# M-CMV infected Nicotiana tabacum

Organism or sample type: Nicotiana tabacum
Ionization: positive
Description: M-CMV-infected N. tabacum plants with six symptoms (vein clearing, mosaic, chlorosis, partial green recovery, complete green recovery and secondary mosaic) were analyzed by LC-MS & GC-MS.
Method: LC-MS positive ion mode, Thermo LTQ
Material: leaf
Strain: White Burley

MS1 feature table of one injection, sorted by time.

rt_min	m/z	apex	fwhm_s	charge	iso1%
0.61	776.5	2.6e4	7	-	-
0.61	733.9	2.5e4	5	-	-
0.61	727.6	2.4e4	3	-	-
0.61	201.0	2.3e4	6	-	-
0.61	975.3	2.2e4	3	-	-
0.61	568.0	2.0e4	4	-	-
0.61	832.5	1.9e4	6	-	-
0.61	857.8	1.8e4	2	-	-
0.61	564.0	1.8e4	6	-	-
0.61	973.5	1.7e4	4	-	-
0.61	946.5	1.7e4	2	-	-
0.61	840.8	1.6e4	8	-	-
0.61	775.6	1.5e4	3	-	-
0.62	204.1	4.5e4	7	-	-
0.62	809.3	2.7e4	4	-	-
0.62	519.1	2.4e4	2	-	-
0.62	664.6	2.3e4	3	-	-
0.62	383.1	2.3e4	4	-	-
0.62	742.8	2.1e4	6	-	-
0.62	780.8	1.8e4	2	-	-
0.62	324.3	1.6e4	2	-	-
0.63	117.1	4.0e4	4	-	-
0.63	656.6	3.8e4	2	1	55
0.63	718.8	3.7e4	6	-	-
0.63	550.8	3.5e4	3	-	-
0.63	466.9	3.1e4	3	-	-
0.63	756.7	3.0e4	4	-	-
0.63	740.7	2.7e4	3	-	-
0.63	744.0	2.2e4	4	-	-
0.63	496.5	2.1e4	3	-	-
0.63	818.8	1.5e4	3	-	-
0.63	850.6	1.4e4	3	-	-
0.63	909.4	1.4e4	3	-	-
0.63	796.6	6.4e4	2	-	-
0.63	716.7	6.1e4	1	-	-
0.63	632.8	6.1e4	2	-	-
0.63	880.5	5.1e4	2	-	-
0.63	878.3	4.6e4	1	-	-
0.63	275.0	4.3e4	3	-	-
0.63	964.6	4.1e4	3	1	59
